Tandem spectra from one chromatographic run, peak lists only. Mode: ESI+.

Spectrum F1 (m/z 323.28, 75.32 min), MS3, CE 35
106.6434 6
111.0427 7
124.9686 2
128.9685 4
133.1190 7
134.8904 10
137.0100 3
140.8088 4
149.0273 5
151.1935 3
157.1198 3
163.0417 7
167.0142 4
168.8127 6
171.2374 6
183.1152 15
185.1562 5
197.1475 8
205.0261 5
225.0574 7
226.9409 6
231.3389 3
237.3593 5
239.1466 2
245.3096 4
247.3114 14
249.4180 4
251.3970 3
253.3171 9
267.2164 3
269.1431 6
277.1576 7
279.1990 10
287.3097 3
295.2214 4
305.2495 100

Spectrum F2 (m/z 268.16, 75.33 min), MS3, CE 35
212.0502 100
252.1230 7

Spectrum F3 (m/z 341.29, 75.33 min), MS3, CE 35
119.0673 4
120.7526 7
135.1302 7
161.2864 5
162.7364 6
177.0156 4
187.0708 9
232.9135 3
247.1877 2
253.1484 2
255.0900 6
283.0935 3
284.7776 3
295.1352 8
305.3132 8
320.9795 3
323.2948 100
327.2462 5

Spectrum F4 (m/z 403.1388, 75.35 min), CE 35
342.1908 4
355.1694 5
373.1553 44
388.1813 100
389.1309 8

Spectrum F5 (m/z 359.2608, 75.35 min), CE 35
224.2777 3
237.0468 2
251.2185 19
253.2251 4
264.8477 2
296.1864 3
313.2322 8
323.3327 12
341.3531 100
342.0996 2

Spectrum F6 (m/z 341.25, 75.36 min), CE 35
135.1178 3
173.0272 5
217.2548 2
227.1729 3
295.3466 3
299.3182 3
305.1966 9
323.2368 100

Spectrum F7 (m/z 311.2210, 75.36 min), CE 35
169.0520 2
183.0780 4
199.2408 2
213.1386 3
246.9605 3
253.2855 13
275.2198 17
283.1405 3
293.2194 100

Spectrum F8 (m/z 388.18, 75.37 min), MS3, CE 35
342.2704 22
355.1096 4
373.2637 100

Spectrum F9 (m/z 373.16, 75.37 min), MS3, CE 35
210.9000 8
271.9242 2
299.1760 2
301.0527 14
302.1821 4
312.2191 2
313.1889 8
315.1272 2
327.2010 24
329.1694 8
330.2098 34
343.2219 5
344.5215 5
345.3064 27
346.2800 2
355.1941 49
358.0638 100
359.0904 5

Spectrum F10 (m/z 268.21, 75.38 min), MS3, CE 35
212.0690 100
252.1495 6

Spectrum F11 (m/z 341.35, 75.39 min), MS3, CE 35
121.2549 2
125.1370 8
135.2442 3
173.1004 8
187.0878 6
205.0731 3
233.4789 7
241.1981 3
247.2956 10
251.2861 18
295.3463 4
297.2851 10
311.2968 2
323.3249 100

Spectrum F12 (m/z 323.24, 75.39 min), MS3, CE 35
94.8288 2
101.1991 4
109.1188 2
134.9755 3
137.0858 3
142.9271 4
144.9711 5
146.9112 4
158.9677 8
169.0490 28
177.2480 10
179.1730 4
183.0630 59
193.0778 4
196.9700 9
209.1677 3
211.0590 9
221.2249 7
225.2553 9
227.1875 2
237.0771 7
243.0288 6
244.6286 5
245.2827 19
247.3784 6
263.1709 3
267.3437 6
277.1736 8
281.2637 3
285.2875 7
295.2101 17
305.2831 100

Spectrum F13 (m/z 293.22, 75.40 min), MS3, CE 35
132.9612 3
149.0007 6
161.2623 8
165.0505 2
168.7442 3
191.2060 5
197.1703 4
207.2137 9
208.9387 3
211.1628 4
215.2572 3
217.4180 2
235.1966 14
237.0597 3
239.3592 6
249.3546 5
265.2980 13
275.2260 100

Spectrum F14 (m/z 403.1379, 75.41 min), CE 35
342.1338 8
355.2206 3
373.1787 40
374.1558 3
388.2011 100
389.2631 11

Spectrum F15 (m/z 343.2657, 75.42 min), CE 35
307.2410 3
325.2662 100

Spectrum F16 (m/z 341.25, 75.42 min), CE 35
142.9699 2
182.9904 2
217.0965 3
247.3019 2
253.1650 2
305.2040 4
323.2311 100

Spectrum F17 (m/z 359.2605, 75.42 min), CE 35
110.9491 3
122.8752 2
251.2084 20
253.2608 2
265.2219 3
290.9534 2
316.1724 2
341.2609 100

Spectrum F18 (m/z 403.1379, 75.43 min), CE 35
337.1458 4
342.2089 7
343.2748 6
355.1326 15
356.2244 6
359.2814 2
373.1523 33
374.2371 34
386.3198 3
388.1810 81
389.1593 100
390.1017 5

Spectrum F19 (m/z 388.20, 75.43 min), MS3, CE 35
342.1479 25
355.2153 4
373.1710 100

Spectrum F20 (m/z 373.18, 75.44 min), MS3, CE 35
183.0282 3
211.2472 3
258.1461 2
299.2208 3
301.1753 12
303.1918 2
327.1336 23
329.9427 30
331.0585 3
340.1661 2
343.2215 3
345.2747 25
355.1313 38
358.0531 100
359.1969 6

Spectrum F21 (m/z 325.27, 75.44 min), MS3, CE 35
95.0506 3
108.8514 5
110.9412 2
122.9572 11
135.0835 11
142.9740 2
145.0095 3
149.0133 2
150.9792 7
154.9398 15
157.0604 5
163.1898 10
168.8144 2
171.0937 8
173.1557 4
183.0125 5
185.1301 5
197.0335 4
203.1317 2
209.1152 3
211.1550 12
223.0873 5
225.1548 6
241.0685 3
243.2355 5
246.5984 4
247.3105 30
249.1575 8
251.2592 7
271.4540 2
283.2087 9
307.2994 100

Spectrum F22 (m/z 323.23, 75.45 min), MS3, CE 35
99.0684 6
122.9533 5
129.0444 6
130.8144 11
135.0383 10
145.1150 3
149.1279 12
152.8904 5
157.0609 7
161.0520 5
165.0095 4
169.0919 17
175.2260 12
177.3116 2
181.2065 3
183.1265 19
189.0968 2
195.2243 5
197.1064 11
198.8232 3
209.2272 10
211.3006 9
217.3166 3
219.2871 4
220.9870 3
227.2762 4
245.2506 29
247.3469 58
253.1331 2
261.2352 3
263.1306 3
277.3201 4
281.2593 4
287.2246 16
303.2751 3
305.3243 100

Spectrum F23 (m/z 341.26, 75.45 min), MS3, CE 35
91.3263 11
109.0840 4
135.2904 5
148.9829 17
159.0788 11
160.8267 8
163.3135 3
172.8472 9
177.3067 11
183.0377 7
225.2848 6
233.0194 6
235.4095 9
243.4194 5
251.0790 12
254.5039 12
269.0502 6
277.3351 5
285.2431 6
323.2340 100

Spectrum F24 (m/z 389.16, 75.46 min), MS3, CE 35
328.2758 2
342.0687 5
343.1023 22
356.1582 5
373.2317 10
374.2342 100

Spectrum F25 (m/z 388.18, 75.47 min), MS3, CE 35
324.0970 3
342.2450 21
343.3165 8
355.2210 4
370.2389 4
371.2486 3
373.2184 100
374.1213 60

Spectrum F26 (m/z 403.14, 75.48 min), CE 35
342.2242 9
355.2614 3
373.1936 39
374.2218 4
388.1707 100
389.2981 8

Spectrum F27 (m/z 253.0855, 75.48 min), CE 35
102.9749 3
108.9364 3
110.9133 4
121.0137 2
129.0897 7
136.9624 2
150.9841 100
152.0693 6
157.0592 4
179.2161 10
182.1571 3
195.1628 3
197.1445 4
206.8568 3
209.1410 4
211.2310 2
216.9966 13
225.2601 16
235.0999 47
238.0475 23

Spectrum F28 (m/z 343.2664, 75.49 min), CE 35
307.2292 4
325.2675 100

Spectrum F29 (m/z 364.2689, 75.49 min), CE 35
110.9793 7
123.0694 8
135.0766 6
137.0583 5
143.0094 4
149.1843 8
151.0084 4
152.9739 6
155.0999 4
177.0949 6
188.9135 9
191.1602 9
195.1416 7
234.9100 12
250.1099 10
250.8493 5
265.1859 8
276.2565 5
291.0752 5
293.2645 6
295.1553 10
297.1491 9
303.2165 4
305.1319 39
314.8682 9
318.2562 17
319.2903 18
319.9818 5
321.0304 7
323.1353 9
327.3618 4
328.6815 42
333.3180 16
334.4164 4
346.2414 100
347.1869 77

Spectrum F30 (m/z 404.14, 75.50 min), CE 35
342.2235 6
343.1575 5
355.2477 8
373.2058 45
374.2168 27
388.1942 100
389.1886 71
390.2932 2

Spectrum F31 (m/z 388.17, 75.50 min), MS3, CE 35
342.2328 28
355.2462 4
373.1500 100

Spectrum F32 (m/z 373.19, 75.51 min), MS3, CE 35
211.0910 4
300.5735 6
301.2064 8
302.1505 4
312.3266 4
313.2126 4
327.2631 29
328.9608 7
330.1460 32
343.2000 8
345.2366 35
355.2007 35
356.1441 3
358.1222 100

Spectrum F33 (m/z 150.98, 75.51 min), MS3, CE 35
95.0751 100
123.2963 44

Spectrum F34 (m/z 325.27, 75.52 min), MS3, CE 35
109.0592 3
117.1519 4
120.8071 4
123.0961 3
145.1217 2
146.8593 2
149.0021 7
151.1785 4
155.0689 5
157.0736 4
183.2389 4
184.9237 10
187.3202 4
194.9732 4
196.0493 4
196.9868 3
209.1559 4
211.2270 5
223.1198 3
225.1510 6
229.1180 4
233.1635 3
237.3205 15
239.1717 13
241.2619 2
243.2383 7
247.2345 73
259.2128 4
269.1960 7
271.2422 3
279.1833 3
283.2904 3
289.1213 11
297.3803 7
305.2849 2
307.1598 100

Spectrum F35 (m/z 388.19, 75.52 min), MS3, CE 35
304.8174 5
312.3008 4
327.4783 7
328.1974 5
342.2287 11
343.3029 14
355.4152 2
359.1931 6
360.3654 9
373.1967 100
374.2611 69

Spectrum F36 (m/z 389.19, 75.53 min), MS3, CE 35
343.1716 25
356.2040 6
371.1899 5
374.1475 100

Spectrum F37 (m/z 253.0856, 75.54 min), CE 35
128.8834 8
143.0707 2
151.0551 100
151.9774 7
155.1656 7
167.0138 6
170.9097 3
175.1666 6
182.8897 5
185.0638 4
189.1453 3
190.1871 4
192.9837 3
195.1591 5
196.9571 3
207.2530 13
209.1798 8
210.0094 5
211.0259 9
217.1089 33
225.2743 25
231.8772 2
235.1708 76
238.1071 17
239.1827 2
253.0847 50

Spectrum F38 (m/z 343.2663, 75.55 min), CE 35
325.2514 100

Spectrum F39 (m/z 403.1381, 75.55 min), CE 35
337.3450 4
341.2231 2
343.1068 5
355.1935 7
356.1884 5
373.2410 10
374.2315 45
375.2636 3
386.0073 3
389.1252 100
390.2041 7

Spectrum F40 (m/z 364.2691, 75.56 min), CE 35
121.0623 24
131.0403 31
133.0960 9
135.0349 19
149.1366 9
154.1291 5
171.1445 16
172.9235 7
217.2714 7
225.2794 15
233.2705 11
259.2168 8
259.8842 6
277.0645 53
284.7628 5
287.0326 6
295.1032 18
296.9655 14
304.2731 13
315.2145 23
327.9913 15
328.7500 31
334.6856 53
337.3622 27
345.7376 63
347.3067 100
355.8344 19

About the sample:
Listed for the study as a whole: food metagenome, blank sample
Acquired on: LTQ-FT (Thermo Fisher Scientific)
This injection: food: Lactic acid bacteria beverages; organism: food metagenome
Study: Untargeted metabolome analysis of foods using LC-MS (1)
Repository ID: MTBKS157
